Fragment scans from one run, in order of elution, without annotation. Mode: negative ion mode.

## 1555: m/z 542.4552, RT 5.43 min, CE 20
136.0367 ... 435
137.0361 ... 36
272.2092 ... 40
311.7309 ... 41
405.4063 ... 426
406.4107 ... 135
407.3780 ... 131
487.5426 ... 63
498.3651 ... 74
498.4678 ... 816
499.4698 ... 383
500.4525 ... 139
542.4573 ... 1000

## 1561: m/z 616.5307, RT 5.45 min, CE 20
571.5469 ... 1000

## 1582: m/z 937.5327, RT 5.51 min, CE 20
526.1844 ... 173
527.1825 ... 72
541.2034 ... 360
542.2123 ... 160
543.1992 ... 26
543.2332 ... 26
555.2317 ... 27
597.2391 ... 31
612.2214 ... 79
613.2011 ... 30
613.2288 ... 42
614.2271 ... 48
883.9440 ... 19
891.5154 ... 59
891.5608 ... 32
892.5354 ... 49
893.5531 ... 33
937.5356 ... 1000

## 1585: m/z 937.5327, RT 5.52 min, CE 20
511.1830 ... 12
526.1877 ... 113
527.1932 ... 44
528.1846 ... 20
537.2187 ... 12
538.2141 ... 12
540.2050 ... 97
541.2048 ... 320
542.2149 ... 123
543.2142 ... 51
563.1947 ... 15
612.2182 ... 40
613.2238 ... 60
614.2257 ... 17
891.5275 ... 95
892.5408 ... 26
893.5292 ... 48
937.5349 ... 1000

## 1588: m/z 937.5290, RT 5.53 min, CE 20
526.1833 ... 141
527.1782 ... 36
527.2215 ... 16
536.2076 ... 14
537.2111 ... 14
540.1963 ... 71
541.2072 ... 242
542.2051 ... 163
543.2098 ... 60
599.2257 ... 10
612.2199 ... 45
613.2244 ... 49
614.2530 ... 12
891.5216 ... 80
892.5210 ... 45
893.5208 ... 35
921.2538 ... 12
937.5297 ... 1000

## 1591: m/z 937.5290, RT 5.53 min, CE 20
526.1960 ... 115
527.1807 ... 12
528.1785 ... 38
539.1917 ... 24
540.1981 ... 55
541.2078 ... 259
542.2041 ... 124
543.2130 ... 48
595.2094 ... 15
612.2281 ... 43
613.2130 ... 31
613.2537 ... 17
614.2205 ... 13
615.2274 ... 14
891.5229 ... 77
892.5353 ... 22
893.5475 ... 34
937.5280 ... 1000

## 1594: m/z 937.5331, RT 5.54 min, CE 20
483.2087 ... 16
526.1786 ... 120
527.1759 ... 86
539.2020 ... 28
540.2032 ... 61
541.2103 ... 383
541.3365 ... 19
542.2037 ... 169
543.1982 ... 45
612.2085 ... 23
612.2408 ... 33
613.2263 ... 50
613.3342 ... 21
614.2313 ... 44
891.5336 ... 59
892.5381 ... 21
893.5306 ... 20
937.5316 ... 1000

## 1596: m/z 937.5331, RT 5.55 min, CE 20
469.1977 ... 23
481.2007 ... 15
526.1849 ... 124
527.1934 ... 66
528.1847 ... 19
537.2074 ... 35
540.2001 ... 43
541.2108 ... 262
542.2106 ... 145
543.2086 ... 62
555.2282 ... 18
612.2271 ... 54
613.2112 ... 28
614.2360 ... 30
877.7367 ... 32
891.5245 ... 162
892.5410 ... 61
937.5323 ... 1000

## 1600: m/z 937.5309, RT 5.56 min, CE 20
467.4199 ... 37
482.1908 ... 15
526.1820 ... 116
527.1859 ... 64
528.1895 ... 20
540.2017 ... 63
541.2052 ... 243
542.2147 ... 145
543.2011 ... 46
544.2234 ... 20
565.6699 ... 23
612.2062 ... 14
613.2236 ... 42
613.3021 ... 23
891.5399 ... 65
892.5427 ... 39
893.5384 ... 27
937.5289 ... 1000

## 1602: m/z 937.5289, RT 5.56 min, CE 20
468.1679 ... 19
526.1815 ... 157
527.1747 ... 64
528.1827 ... 38
537.2034 ... 19
539.9316 ... 36
540.1885 ... 24
541.2065 ... 327
542.2148 ... 142
543.1889 ... 18
555.2432 ... 36
612.2243 ... 18
613.2210 ... 60
891.5168 ... 38
892.5267 ... 86
893.5150 ... 23
893.5583 ... 16
937.5297 ... 1000

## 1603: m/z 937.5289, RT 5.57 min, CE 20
525.1832 ... 15
526.1850 ... 112
527.1949 ... 19
528.1842 ... 19
540.2011 ... 60
541.2115 ... 231
542.1158 ... 22
542.2130 ... 125
543.1956 ... 60
612.2319 ... 16
613.2231 ... 46
614.2407 ... 27
891.5285 ... 41
892.5208 ... 43
893.5062 ... 12
896.5534 ... 14
922.3030 ... 18
937.5302 ... 1000

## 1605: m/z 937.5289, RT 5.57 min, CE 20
481.2058 ... 17
526.1894 ... 117
527.1755 ... 33
536.2065 ... 23
540.1827 ... 38
540.2186 ... 18
541.2109 ... 356
542.2112 ... 176
543.2086 ... 63
612.2363 ... 21
612.3265 ... 25
613.2320 ... 66
614.2272 ... 27
791.5820 ... 12
891.5300 ... 106
892.5272 ... 58
893.5286 ... 15
937.5316 ... 1000

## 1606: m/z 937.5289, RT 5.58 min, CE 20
509.1886 ... 22
526.1849 ... 200
527.1734 ... 15
528.1743 ... 25
536.2136 ... 18
537.2131 ... 20
540.1995 ... 61
541.2070 ... 237
542.2131 ... 156
543.2147 ... 56
567.9686 ... 22
612.2054 ... 45
613.2322 ... 23
614.2305 ... 33
891.5399 ... 58
892.5374 ... 47
917.0870 ... 29
937.5261 ... 1000

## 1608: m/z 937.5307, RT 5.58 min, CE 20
526.1906 ... 115
527.1964 ... 42
528.1544 ... 37
528.1851 ... 28
540.1724 ... 106
540.2051 ... 71
541.2108 ... 294
542.2061 ... 128
543.1720 ... 33
543.2178 ... 79
612.2085 ... 51
613.2157 ... 66
891.4988 ... 28
891.5435 ... 50
892.5269 ... 75
893.5234 ... 42
922.1696 ... 57
937.5343 ... 1000

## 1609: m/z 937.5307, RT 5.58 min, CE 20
483.2077 ... 22
509.1958 ... 15
526.1819 ... 124
527.1881 ... 44
536.2267 ... 12
539.1924 ... 14
540.2031 ... 55
541.2141 ... 167
541.4990 ... 16
542.2094 ... 155
543.1983 ... 42
598.2389 ... 25
613.2397 ... 32
614.2401 ... 34
891.5175 ... 44
892.5350 ... 82
893.5244 ... 26
937.5347 ... 1000

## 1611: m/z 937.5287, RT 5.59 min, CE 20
526.1840 ... 95
527.1821 ... 65
532.7418 ... 25
540.2133 ... 37
541.2059 ... 382
542.2016 ... 141
543.2047 ... 36
557.2186 ... 31
612.2133 ... 78
612.2747 ... 25
613.2135 ... 26
614.2302 ... 30
616.2158 ... 27
891.5291 ... 65
891.5947 ... 23
892.5059 ... 35
922.2494 ... 18
937.5336 ... 1000

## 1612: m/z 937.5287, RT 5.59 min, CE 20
483.2060 ... 47
522.1933 ... 18
526.1813 ... 120
527.1901 ... 70
537.1873 ... 30
538.2269 ... 20
540.1957 ... 97
541.2023 ... 442
541.3624 ... 30
542.2056 ... 128
543.2161 ... 45
555.2614 ... 20
613.2328 ... 72
614.2444 ... 33
891.5259 ... 98
893.5219 ... 48
923.0545 ... 21
937.5311 ... 1000

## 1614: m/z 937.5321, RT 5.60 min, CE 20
257.1263 ... 98
510.2369 ... 51
526.1844 ... 36
528.1808 ... 36
532.6304 ... 27
539.2019 ... 24
541.2101 ... 199
542.1848 ... 22
542.2183 ... 49
543.2111 ... 28
591.0987 ... 33
613.2172 ... 64
614.2239 ... 26
727.5754 ... 21
891.5104 ... 20
891.5671 ... 35
892.5970 ... 23
937.5377 ... 1000

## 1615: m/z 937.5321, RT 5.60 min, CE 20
473.0554 ... 41
510.1973 ... 20
526.1788 ... 77
527.1777 ... 38
529.2277 ... 31
540.1989 ... 56
540.5120 ... 34
541.2064 ... 255
542.2126 ... 84
543.2134 ... 56
549.9661 ... 32
555.2180 ... 19
612.2155 ... 41
613.2237 ... 27
891.5502 ... 37
892.5401 ... 56
908.4152 ... 16
937.5306 ... 1000

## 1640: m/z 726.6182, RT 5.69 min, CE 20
165.8233 ... 59
180.8471 ... 61
205.9506 ... 64
309.2788 ... 56
409.2407 ... 81
414.2141 ... 64
415.0043 ... 81
426.4057 ... 142
438.3909 ... 73
496.1198 ... 117
637.3661 ... 70
680.6160 ... 1000
681.6184 ... 810
682.6072 ... 92
683.6125 ... 78

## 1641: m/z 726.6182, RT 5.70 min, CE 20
244.9568 ... 925
358.9249 ... 600
426.3888 ... 675
680.6198 ... 1000

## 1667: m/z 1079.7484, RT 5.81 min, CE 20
123.0306 ... 29
185.0989 ... 27
212.7670 ... 42
253.0923 ... 39
277.1937 ... 53
277.2210 ... 1000
278.2126 ... 221
513.3284 ... 45
773.5317 ... 23
1034.7042 ... 29
1058.2510 ... 23
1079.7548 ... 463

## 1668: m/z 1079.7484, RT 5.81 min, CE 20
217.7998 ... 44
235.8638 ... 63
277.2197 ... 1000
278.0808 ... 32
278.2164 ... 181
279.2274 ... 40
394.2544 ... 27
441.6603 ... 67
513.2958 ... 33
576.1977 ... 41
773.5229 ... 31
1012.6771 ... 24
1019.6069 ... 37
1033.7396 ... 36
1079.7399 ... 521

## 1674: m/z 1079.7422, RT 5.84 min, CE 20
198.2492 ... 48
207.9757 ... 24
220.1601 ... 26
277.2175 ... 1000
278.2270 ... 57
486.0903 ... 21
513.3025 ... 31
514.2958 ... 63
539.7571 ... 86
632.3572 ... 30
637.3369 ... 418
637.4035 ... 23
637.4615 ... 21
774.5466 ... 267
951.4991 ... 34
1079.7432 ... 771

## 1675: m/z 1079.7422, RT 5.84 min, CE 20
140.8886 ... 32
187.9470 ... 27
219.0424 ... 41
220.0592 ... 30
277.2129 ... 312
277.2278 ... 380
278.2248 ... 30
374.7514 ... 43
374.8569 ... 30
503.3381 ... 27
513.2975 ... 32
652.6393 ... 43
1062.6300 ... 35
1079.7382 ... 1000

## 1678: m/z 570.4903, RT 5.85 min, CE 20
131.0643 ... 93
136.0427 ... 153
163.8947 ... 243
385.2866 ... 35
433.4370 ... 240
434.4298 ... 400
434.4739 ... 33
435.4547 ... 22
436.4311 ... 29
452.4521 ... 88
495.7563 ... 28
526.4277 ... 20
526.4974 ... 808
527.5021 ... 206
528.4937 ... 136
529.5047 ... 33
535.6067 ... 29
570.4893 ... 1000

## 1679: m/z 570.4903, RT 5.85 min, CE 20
136.0372 ... 416
309.1169 ... 34
429.4081 ... 18
433.4452 ... 379
434.4467 ... 51
451.4592 ... 62
526.5036 ... 529
526.9371 ... 18
527.2769 ... 27
527.4879 ... 162
527.5139 ... 172
528.5186 ... 25
561.5685 ... 16
570.4887 ... 1000

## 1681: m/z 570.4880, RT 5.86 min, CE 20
99.9584 ... 27
133.0541 ... 93
136.0381 ... 442
137.0406 ... 32
149.0246 ... 24
199.7991 ... 26
370.7887 ... 30
433.4514 ... 430
434.4566 ... 237
435.4237 ... 84
525.7749 ... 32
526.5051 ... 1000
527.5066 ... 420
528.5162 ... 27
529.5041 ... 49
563.0087 ... 26
564.1434 ... 26
570.4958 ... 915

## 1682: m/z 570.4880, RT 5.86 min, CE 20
107.0479 ... 35
136.0401 ... 310
223.8842 ... 40
292.7391 ... 40
427.2323 ... 85
433.4397 ... 508
434.4147 ... 125
434.4497 ... 49
439.6729 ... 25
523.4144 ... 39
526.5037 ... 968
526.6516 ... 254
527.4905 ... 188
527.5148 ... 69
528.5444 ... 25
529.4910 ... 40
570.4892 ... 1000

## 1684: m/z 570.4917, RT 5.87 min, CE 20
136.0421 ... 386
137.0423 ... 14
138.0440 ... 19
255.0329 ... 23
431.4140 ... 27
433.4394 ... 168
434.4044 ... 16
434.4373 ... 20
434.4707 ... 14
435.4297 ... 16
526.5001 ... 560
527.4972 ... 209
528.5134 ... 83
529.5045 ... 14
570.4956 ... 1000

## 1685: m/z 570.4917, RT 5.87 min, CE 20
136.0417 ... 199
137.0380 ... 57
360.8974 ... 36
433.4370 ... 247
433.4594 ... 137
434.4486 ... 119
434.8095 ... 74
526.3642 ... 22
526.4971 ... 722
526.6636 ... 57
527.5052 ... 315
528.5162 ... 20
557.5809 ... 29
570.4884 ... 1000

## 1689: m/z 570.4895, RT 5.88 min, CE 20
136.0389 ... 416
137.0448 ... 79
322.7219 ... 69
433.4417 ... 509
434.4547 ... 113
450.4573 ... 38
451.4768 ... 37
452.4603 ... 47
465.9998 ... 35
471.5545 ... 28
526.4564 ... 41
526.4942 ... 524
526.5528 ... 182
527.4431 ... 28
527.4912 ... 201
529.5191 ... 76
570.4947 ... 1000

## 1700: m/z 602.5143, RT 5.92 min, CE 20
122.0597 ... 122
123.0613 ... 58
125.0235 ... 395
136.0381 ... 26
148.0381 ... 69
150.0536 ... 1000
151.0602 ... 38
151.0704 ... 79
168.0694 ... 53
174.0709 ... 57
451.4511 ... 431
452.4368 ... 612
475.4585 ... 50
476.4595 ... 43
481.5287 ... 86
572.4885 ... 136
592.0667 ... 43
600.5064 ... 56

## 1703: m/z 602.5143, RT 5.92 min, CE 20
104.0370 ... 59
122.0611 ... 154
125.0220 ... 405
150.0450 ... 79
150.0563 ... 419
165.0381 ... 45
168.0442 ... 37
168.0632 ... 171
451.4546 ... 870
451.4944 ... 104
451.6726 ... 86
452.4597 ... 213
453.4640 ... 38
475.4461 ... 81
475.4720 ... 221
476.4479 ... 40
573.5051 ... 34
602.5095 ... 1000

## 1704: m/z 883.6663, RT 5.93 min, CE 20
817.7162 ... 247
883.6599 ... 1000

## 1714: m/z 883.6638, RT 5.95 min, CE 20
279.2330 ... 306
290.8125 ... 635
480.4424 ... 144
533.2129 ... 85
724.4860 ... 78
837.6248 ... 89
863.6904 ... 74
867.5502 ... 74
883.6558 ... 1000

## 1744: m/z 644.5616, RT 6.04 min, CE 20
625.2610 ... 1000

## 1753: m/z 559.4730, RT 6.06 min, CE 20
125.0220 ... 34
151.0046 ... 12
388.3387 ... 8
473.4651 ... 15
474.4837 ... 16
475.4492 ... 49
476.4505 ... 18
505.0451 ... 12
515.4314 ... 20
515.4832 ... 343
516.4821 ... 128
517.4883 ... 24
559.4688 ... 1000

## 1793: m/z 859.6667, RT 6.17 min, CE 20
354.3533 ... 706
591.9610 ... 1000
859.6589 ... 824

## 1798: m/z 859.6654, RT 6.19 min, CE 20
424.1196 ... 50
453.3865 ... 238
762.5099 ... 55
797.6990 ... 58
839.5732 ... 64
850.6519 ... 66
859.6570 ... 1000

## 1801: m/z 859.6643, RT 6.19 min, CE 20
422.0762 ... 188
429.7595 ... 102
643.6067 ... 102
823.6587 ... 142
859.6569 ... 1000

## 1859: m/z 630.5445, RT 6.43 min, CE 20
108.0361 ... 44
122.0638 ... 252
125.0234 ... 393
132.0508 ... 112
138.0577 ... 67
150.0574 ... 722
151.0654 ... 33
168.0669 ... 235
308.7892 ... 33
320.1405 ... 52
479.4873 ... 708
480.4879 ... 242
481.4846 ... 964
481.5389 ... 41
481.6644 ... 33
503.5026 ... 59
586.5282 ... 55
630.5508 ... 1000

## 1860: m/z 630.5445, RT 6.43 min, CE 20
122.0553 ... 156
122.0648 ... 72
125.0212 ... 318
133.0452 ... 57
135.0306 ... 62
150.0553 ... 577
151.0628 ... 35
152.0632 ... 51
167.0579 ... 32
168.0710 ... 57
479.4904 ... 412
480.4481 ... 29
480.4723 ... 59
482.5035 ... 138
503.4922 ... 30
504.4813 ... 36
600.5239 ... 38
630.5496 ... 1000

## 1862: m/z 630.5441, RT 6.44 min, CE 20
121.0534 ... 62
122.0564 ... 82
122.0664 ... 97
125.0201 ... 145
125.0282 ... 59
136.0417 ... 78
150.0584 ... 1000
165.9196 ... 78
168.0615 ... 149
168.0758 ... 48
479.4895 ... 944
479.5345 ... 52
480.4778 ... 282
482.4940 ... 40
503.4724 ... 136
504.4695 ... 59
570.5167 ... 44
611.4857 ... 46

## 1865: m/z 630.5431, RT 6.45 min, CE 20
122.0614 ... 161
125.0231 ... 830
126.0259 ... 135
135.0255 ... 35
148.0318 ... 38
150.0560 ... 666
343.3257 ... 33
461.4768 ... 101
479.4852 ... 954
480.4736 ... 128
480.4987 ... 222
481.4949 ... 69
503.5016 ... 34
504.4815 ... 53
585.9922 ... 34
600.5474 ... 54
613.5050 ... 40
630.5419 ... 1000

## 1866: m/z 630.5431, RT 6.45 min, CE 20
122.0592 ... 66
122.0667 ... 33
125.0222 ... 751
127.0284 ... 35
132.0441 ... 22
148.0476 ... 23
149.0200 ... 60
150.0573 ... 367
168.0648 ... 48
168.0757 ... 27
303.8825 ... 24
479.4313 ... 22
479.4836 ... 373
480.4930 ... 319
503.4656 ... 36
600.5624 ... 111
601.5236 ... 54
630.5464 ... 1000

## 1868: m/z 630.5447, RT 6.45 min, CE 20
122.0591 ... 133
125.0227 ... 645
126.0283 ... 61
147.9894 ... 33
148.0383 ... 32
149.0271 ... 32
150.0571 ... 1000
151.0614 ... 34
168.0669 ... 139
179.8819 ... 34
273.8284 ... 34
479.4836 ... 567
480.4850 ... 272
503.4533 ... 61
503.4985 ... 107
506.4765 ... 37
601.5522 ... 34
630.5457 ... 908

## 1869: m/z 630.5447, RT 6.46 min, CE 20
122.0611 ... 90
123.0654 ... 58
125.0222 ... 334
125.0794 ... 50
126.0239 ... 26
135.0260 ... 37
150.0574 ... 482
151.0525 ... 39
151.0610 ... 44
166.0529 ... 61
168.0556 ... 40
479.4873 ... 357
480.4866 ... 109
503.4657 ... 27
505.5027 ... 27
600.5552 ... 44
627.6600 ... 38
630.5487 ... 1000

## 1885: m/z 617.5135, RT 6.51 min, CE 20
443.2187 ... 1000

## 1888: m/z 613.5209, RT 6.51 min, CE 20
125.0245 ... 29
151.0024 ... 10
326.8954 ... 9
335.3291 ... 9
417.3268 ... 11
498.5505 ... 10
527.5173 ... 12
528.5084 ... 35
529.5370 ... 12
530.4770 ... 10
530.5075 ... 10
559.3619 ... 19
569.5342 ... 224
570.4548 ... 8
570.5413 ... 75
570.6425 ... 10
572.5386 ... 10
613.5256 ... 1000

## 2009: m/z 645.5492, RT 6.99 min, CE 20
643.5571 ... 1000

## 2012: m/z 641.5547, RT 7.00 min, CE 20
123.9848 ... 29
125.0231 ... 9
274.7671 ... 16
304.2465 ... 8
387.3306 ... 19
455.3853 ... 8
523.7729 ... 16
555.5592 ... 8
556.5792 ... 18
557.5286 ... 36
559.5359 ... 9
597.5040 ... 13
597.5695 ... 157
598.5775 ... 116
599.5700 ... 25
600.1605 ... 12
637.4908 ... 81
641.5532 ... 1000

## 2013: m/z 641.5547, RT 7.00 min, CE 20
125.0177 ... 6
125.0305 ... 10
126.0280 ... 7
273.3151 ... 15
476.8578 ... 6
555.5076 ... 9
559.5609 ... 7
573.5770 ... 7
597.3274 ... 6
597.5664 ... 166
598.5139 ... 13
598.5699 ... 59
599.5637 ... 39
600.5674 ... 6
624.5349 ... 6
632.2084 ... 9
641.5516 ... 1000

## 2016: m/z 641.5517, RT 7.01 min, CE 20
125.0214 ... 34
167.0924 ... 8
234.9107 ... 6
444.3929 ... 8
513.9064 ... 8
556.5504 ... 31
557.5334 ... 25
597.5530 ... 128
598.5629 ... 58
599.5877 ... 9
636.5764 ... 8
641.5509 ... 1000

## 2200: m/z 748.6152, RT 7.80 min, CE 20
149.0654 ... 116
151.0443 ... 19
188.0792 ... 51
189.0866 ... 12
190.0943 ... 19
202.0959 ... 22
216.1128 ... 48
256.1502 ... 15
257.1550 ... 16
272.1691 ... 26
407.2867 ... 23
408.3025 ... 26
464.1128 ... 19
474.3371 ... 12
475.3443 ... 14
540.7843 ... 17
696.4457 ... 22
748.6167 ... 1000

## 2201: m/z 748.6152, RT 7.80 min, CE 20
149.0497 ... 65
149.0635 ... 36
162.0609 ... 24
178.8468 ... 16
188.0797 ... 24
188.0892 ... 69
189.1692 ... 13
190.0751 ... 17
202.0993 ... 31
256.1460 ... 48
271.1751 ... 58
339.2436 ... 16
340.2348 ... 15
406.2973 ... 22
407.2935 ... 16
477.3563 ... 24
543.4089 ... 12
748.6177 ... 1000

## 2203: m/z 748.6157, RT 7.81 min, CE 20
149.0619 ... 65
188.0737 ... 15
188.0876 ... 40
189.0914 ... 24
202.1011 ... 16
203.1080 ... 32
256.1391 ... 94
270.1632 ... 13
271.1683 ... 11
279.8528 ... 9
339.2368 ... 30
340.2376 ... 21
379.2777 ... 9
408.2868 ... 40
476.3689 ... 10
639.9057 ... 9
653.2236 ... 14
748.6225 ... 1000

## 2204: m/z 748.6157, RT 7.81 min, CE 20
112.1377 ... 18
136.0557 ... 22
145.1033 ... 28
149.0596 ... 76
188.0837 ... 80
189.0811 ... 10
202.0963 ... 24
203.1046 ... 33
216.1134 ... 14
271.1683 ... 12
290.1368 ... 32
340.2454 ... 10
349.4003 ... 22
475.3582 ... 35
524.6385 ... 23
677.4153 ... 9
735.5267 ... 18
748.6207 ... 1000

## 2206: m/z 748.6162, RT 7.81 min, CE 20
136.0570 ... 11
149.0601 ... 47
151.0726 ... 11
188.0874 ... 57
189.2055 ... 13
202.1043 ... 38
203.1045 ... 20
205.1114 ... 12
205.2086 ... 67
222.8001 ... 13
271.1675 ... 75
272.1627 ... 11
277.2318 ... 11
339.2223 ... 18
339.6967 ... 16
393.2503 ... 14
407.2977 ... 18
748.6187 ... 1000

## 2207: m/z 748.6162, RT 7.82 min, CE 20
137.0576 ... 35
149.0643 ... 63
188.0853 ... 24
202.0962 ... 26
202.1067 ... 10
203.1037 ... 23
233.2250 ... 10
256.1418 ... 45
257.1436 ... 17
269.1672 ... 26
271.1668 ... 26
340.2250 ... 8
361.4144 ... 6
408.2942 ... 10
543.4349 ... 12
553.7532 ... 9
681.5634 ... 9
748.6179 ... 1000

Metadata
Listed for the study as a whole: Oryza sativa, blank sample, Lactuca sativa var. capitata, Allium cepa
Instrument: Waters Xevo G2 Q-Tof
Sample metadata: tissue: leaf, stem; organism: Allium fistulosum
Project: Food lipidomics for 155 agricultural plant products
